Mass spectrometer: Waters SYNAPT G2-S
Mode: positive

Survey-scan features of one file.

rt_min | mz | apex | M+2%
10.05 | 166.098 | 3.0e2 | -
10.05 | 174.090 | 2.2e2 | -
10.05 | 696.653 | 2.1e2 | -
10.06 | 819.610 | 6.6e2 | -
10.06 | 663.462 | 5.5e2 | -
10.06 | 964.776 | 4.6e2 | -
10.06 | 490.424 | 4.1e2 | -
10.06 | 512.417 | 4.1e2 | -
10.06 | 491.432 | 2.9e2 | -
10.06 | 699.588 | 2.7e2 | -
10.06 | 737.540 | 2.2e2 | -
10.08 | 621.374 | 1.1e3 | -
10.08 | 759.224 | 8.3e2 | -
10.08 | 687.199 | 6.8e2 | -
10.08 | 605.396 | 6.3e2 | -
10.08 | 816.590 | 5.4e2 | -
10.08 | 483.367 | 4.0e2 | -
10.08 | 746.544 | 3.8e2 | -
10.08 | 539.356 | 3.6e2 | -
10.08 | 571.427 | 3.5e2 | -
10.08 | 150.113 | 3.2e2 | -
10.08 | 187.126 | 2.7e2 | -
10.08 | 327.078 | 2.5e2 | -
10.08 | 660.417 | 2.3e2 | -
10.08 | 535.362 | 2.3e2 | -
10.08 | 577.427 | 2.2e2 | -
10.10 | 758.223 | 9.2e2 | -
10.10 | 700.575 | 4.5e2 | -
10.10 | 745.546 | 4.4e2 | -
10.10 | 523.601 | 4.3e2 | -
10.10 | 827.628 | 3.9e2 | -
10.10 | 788.584 | 3.1e2 | -
10.10 | 540.448 | 2.9e2 | -
10.10 | 813.602 | 2.9e2 | -
10.10 | 455.316 | 2.8e2 | -
10.10 | 451.328 | 2.5e2 | -
10.10 | 944.704 | 2.2e2 | -
10.11 | 719.527 | 1.0e3 | -
10.11 | 733.522 | 6.9e2 | -
10.11 | 717.565 | 4.7e2 | -
10.11 | 658.512 | 3.7e2 | -
10.11 | 654.604 | 3.6e2 | -
10.11 | 712.607 | 3.4e2 | -
10.11 | 575.102 | 3.0e2 | -
10.11 | 179.064 | 2.9e2 | -
10.13 | 495.356 | 7.0e2 | -
10.13 | 734.541 | 6.8e2 | -
10.13 | 427.282 | 5.5e2 | -
10.13 | 720.520 | 4.3e2 | -
10.13 | 443.256 | 4.1e2 | -
10.13 | 489.280 | 3.5e2 | -
10.13 | 605.492 | 3.4e2 | -
10.13 | 1046.843 | 2.8e2 | -
10.13 | 627.435 | 2.7e2 | -
10.13 | 750.545 | 2.2e2 | -
10.13 | 776.577 | 2.0e2 | -
10.15 | 818.609 | 9.3e2 | -
10.15 | 682.508 | 7.7e2 | -
10.15 | 506.318 | 7.7e2 | -
10.15 | 550.344 | 7.1e2 | -
10.15 | 814.572 | 6.3e2 | -
10.15 | 747.545 | 5.0e2 | -
10.15 | 702.530 | 3.8e2 | -
10.15 | 383.321 | 3.5e2 | -
10.15 | 727.534 | 3.3e2 | -
10.15 | 649.407 | 3.1e2 | -
10.15 | 175.133 | 3.1e2 | -
10.15 | 730.573 | 2.5e2 | -
10.17 | 776.535 | 7.1e2 | -
10.17 | 955.744 | 5.9e2 | -
10.17 | 820.661 | 2.9e2 | -
10.17 | 268.264 | 2.7e2 | -
10.18 | 908.702 | 4.9e2 | -
10.18 | 334.339 | 4.4e2 | -
10.18 | 957.760 | 2.6e2 | -
10.18 | 818.634 | 2.2e2 | -
10.20 | 568.934 | 6.8e2 | -
10.20 | 486.502 | 5.9e2 | -
10.20 | 996.752 | 3.4e2 | -
10.20 | 468.389 | 3.2e2 | -
10.20 | 1136.861 | 3.2e2 | -
10.20 | 823.317 | 3.0e2 | -
10.20 | 572.486 | 2.5e2 | -
10.20 | 710.591 | 2.5e2 | -
10.22 | 903.703 | 7.3e2 | -
10.22 | 794.608 | 6.2e2 | -
10.22 | 738.580 | 5.5e2 | -
10.22 | 739.573 | 4.0e2 | -
10.22 | 731.579 | 3.0e2 | -
10.22 | 871.657 | 2.9e2 | -
10.22 | 816.605 | 2.9e2 | -
10.22 | 603.365 | 2.7e2 | -
10.22 | 494.354 | 2.5e2 | -
10.22 | 785.588 | 2.4e2 | -
10.22 | 958.706 | 2.1e2 | -
10.25 | 701.440 | 9.6e2 | -
10.25 | 522.598 | 7.4e2 | -
10.25 | 832.242 | 6.4e2 | -
10.25 | 747.558 | 6.0e2 | -
10.25 | 734.536 | 5.3e2 | -
